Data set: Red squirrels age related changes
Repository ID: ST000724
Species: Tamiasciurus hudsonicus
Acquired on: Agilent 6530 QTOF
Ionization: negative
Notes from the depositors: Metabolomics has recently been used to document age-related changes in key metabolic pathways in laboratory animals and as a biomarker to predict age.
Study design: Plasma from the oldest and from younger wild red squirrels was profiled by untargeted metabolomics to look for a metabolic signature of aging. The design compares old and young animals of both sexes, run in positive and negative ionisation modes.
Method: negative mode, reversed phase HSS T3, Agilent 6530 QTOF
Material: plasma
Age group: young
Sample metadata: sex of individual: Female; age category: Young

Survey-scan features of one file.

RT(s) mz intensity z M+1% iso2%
1373 681.485 7.5e3 - - -
1373 657.484 6.5e3 - - -
1373 448.149 5.9e3 - - -
1373 838.632 3.9e3 - - -
1373 502.189 3.7e3 1 43 -
1373 465.220 3.7e3 - - -
1373 726.402 3.4e3 1 62 67
1373 947.661 2.9e3 1 73 37
1373 897.647 2.8e3 - - -
1373 923.667 2.7e3 1 60 -
1373 722.436 2.7e3 1 53 57
1373 880.656 2.6e3 - - -
1373 743.445 2.4e3 - - -
1373 885.686 2.3e3 - - -
1373 922.665 2.3e3 - - -
1373 131.047 2.2e3 - - -
1373 622.373 2.1e3 - - -
1373 744.446 2.0e3 - - -
1373 485.308 1.8e3 - - -
1374 668.412 1.0e4 - - -
1374 429.182 9.3e3 - - -
1374 599.362 3.2e3 1 51 -
1374 676.537 2.8e3 - - -
1374 449.159 2.8e3 - - -
1374 737.417 2.8e3 - - -
1374 702.411 1.7e3 - - -
1374 597.366 8.9e3 - - -
1374 684.439 4.6e3 1 66 -
1374 464.181 1.8e3 - - -
1375 405.172 5.5e3 1 37 -
1375 384.162 4.4e3 - - -
1375 478.201 2.5e3 - - -
1376 620.412 4.5e3 - - -
1376 609.482 5.2e3 1 41 -
1376 715.443 3.7e3 - - -
1377 595.342 9.5e3 - - -
1377 407.193 6.6e3 - - -
1377 458.154 5.9e3 1 35 44
1377 426.171 5.7e3 1 44 14
1377 643.446 4.7e3 - - -
1377 128.949 3.9e3 - - -
1377 445.177 3.1e3 - - -
1377 407.123 2.7e3 1 41 -
1377 435.188 2.5e3 - - -
1377 688.453 2.4e3 - - -
1377 448.165 1.8e3 - - -
1377 399.162 1.7e3 - - -
1377 385.256 1.7e3 - - -
1377 447.348 1.1e4 1 33 23
1377 957.711 9.9e3 1 61 -
1377 337.152 9.6e3 1 21 -
1377 721.461 8.7e3 1 48 -
1377 613.522 8.3e3 1 43 -
1377 885.550 7.6e3 1 58 23
1377 740.524 7.3e3 1 45 -
1377 861.550 6.8e3 1 45 26
1377 589.447 5.0e3 - - -
1377 857.518 4.7e3 1 55 -
1377 411.344 4.5e3 1 34 -
1377 644.438 4.4e3 - - -
1377 397.220 4.3e3 - - -
1377 804.611 4.0e3 1 62 24
1377 591.461 3.7e3 - - -
1377 485.212 3.6e3 - - -
1377 593.477 3.5e3 - - -
1377 727.609 3.5e3 1 61 -
1377 423.347 3.3e3 - - -
1377 645.440 3.2e3 - - -
1377 843.637 3.1e3 1 57 -
1377 676.465 2.5e3 - - -
1377 293.179 2.5e3 - - -
1377 328.161 2.1e3 - - -
1377 885.705 2.1e3 - - -
1377 225.061 2.0e3 - - -
1377 114.934 1.9e3 - - -
1378 325.185 1.2e4 1 22 -
1378 438.140 1.1e4 1 35 73
1378 926.703 1.1e4 1 70 31
1378 704.431 1.0e4 1 57 20
1378 215.033 9.3e3 - - -
1378 662.423 8.9e3 - - -
1378 461.312 8.9e3 1 29 -
1378 468.181 8.2e3 1 42 -
1378 883.705 7.1e3 - - -
1378 663.426 6.2e3 - - -
1378 951.691 6.1e3 1 65 -
1378 323.189 6.0e3 - - -
1378 179.056 5.5e3 - - -
1378 305.180 5.2e3 - - -
1378 379.175 4.4e3 1 34 -
1378 117.929 4.1e3 - - -
1378 573.451 4.0e3 1 44 -
1378 433.236 3.8e3 - - -
1378 605.380 3.3e3 - - -
1378 969.663 3.3e3 1 64 57
1378 217.030 3.0e3 - - -
1378 940.686 3.0e3 1 85 49
1378 379.266 2.6e3 - - -
1378 685.418 2.6e3 1 69 -
1378 342.210 2.5e3 - - -
1378 455.355 2.4e3 - - -
1378 758.456 2.2e3 - - -
1378 694.439 2.2e3 1 72 -
1378 471.347 2.2e3 - - -
1378 899.680 2.1e3 - - -
1378 435.345 2.0e3 - - -
1378 930.696 2.0e3 1 75 -
1378 380.171 1.8e3 - - -
1378 110.977 1.8e3 - - -
1378 599.174 1.6e3 1 59 -
1378 393.284 1.1e4 - - -
1378 665.429 8.4e3 1 50 46
1378 191.860 7.2e3 - - -
1378 193.857 6.6e3 - - -
1378 905.825 5.2e3 1 65 -
1378 398.159 4.9e3 - - -
1378 669.577 4.3e3 1 49 -
1378 395.279 3.3e3 - - -
1378 118.925 3.3e3 - - -
1378 994.710 3.0e3 1 70 39
1378 684.419 2.5e3 - - -
1378 195.853 2.3e3 - - -
1378 716.446 1.9e3 - - -
1378 824.410 1.7e3 - - -
1378 682.428 1.6e3 - - -
1379 134.894 9.1e3 - - -
1379 508.340 8.8e3 - - -
1379 444.171 8.6e3 - - -
1379 659.548 8.3e3 - - -
1379 900.637 5.3e3 - - -
1379 664.398 4.3e3 - - -
1379 153.868 4.0e3 - - -
1379 661.544 3.5e3 - - -
1379 416.143 3.5e3 - - -
1379 446.171 3.4e3 1 34 -
1379 752.407 3.2e3 1 56 -
1379 155.865 2.7e3 - - -
1379 657.401 2.5e3 - - -
1379 502.175 2.4e3 - - -
1379 810.424 1.9e3 - - -
1379 418.145 1.8e3 - - -
1379 297.245 1.7e3 - - -
1379 367.242 7.7e3 1 25 48
1379 586.365 6.6e3 1 38 38
1379 748.447 3.1e3 1 54 -
1379 656.403 1.8e3 - - -
1380 399.251 5.1e3 - - -
1380 696.441 4.7e3 - - -
1380 635.500 4.5e3 - - -
1380 711.451 3.9e3 1 57 -
1380 435.183 3.3e3 - - -
1380 450.164 2.3e3 - - -
1380 703.478 2.0e3 - - -
1380 411.201 4.6e3 - - -
1380 396.198 1.9e3 - - -
1381 431.184 4.2e3 1 44 -
1381 735.395 3.4e3 1 57 -
1381 410.178 5.2e3 - - -
1381 479.192 2.5e3 1 35 -
1381 475.188 1.7e3 - - -
1382 429.180 8.8e3 1 20 -
1382 393.290 3.7e3 - - -
1382 534.359 2.3e3 - - -
1382 622.411 6.6e3 - - -
1382 678.454 5.5e3 1 65 -
1382 573.478 2.6e3 1 38 32
1382 634.424 1.7e3 - - -
1382 643.420 1.7e3 - - -
1383 337.235 8.3e3 - - -
1383 442.200 5.9e3 - - -
1383 615.537 5.1e3 1 55 -
1383 315.253 3.5e3 1 26 -
1383 666.447 3.3e3 - - -
1383 388.149 2.7e3 - - -
1383 540.331 2.1e3 - - -
1383 641.447 2.0e3 - - -
1383 432.176 2.0e3 - - -
1383 399.200 1.9e3 - - -
1383 564.327 1.8e3 - - -
1383 442.203 6.0e3 - - -
1383 369.174 5.1e3 - - -
1384 704.467 4.0e3 - - -
1384 716.467 2.9e3 - - -
1384 456.195 2.7e3 - - -
1384 375.252 1.1e4 1 27 -
1384 653.554 5.5e3 1 40 -
1384 343.240 4.5e3 1 23 -
1384 742.485 3.3e3 1 53 28
1384 436.192 3.3e3 - - -
1384 426.166 3.3e3 - - -
1384 365.223 3.2e3 1 28 -
1384 447.165 3.0e3 1 42 -
1384 717.467 2.9e3 - - -
1384 494.198 2.0e3 - - -
1384 470.190 1.8e3 - - -
1384 511.226 1.6e3 - - -
1385 455.198 7.5e3 - - -
1385 480.218 6.9e3 1 43 -
1385 445.175 3.7e3 - - -
1385 349.243 3.7e3 - - -
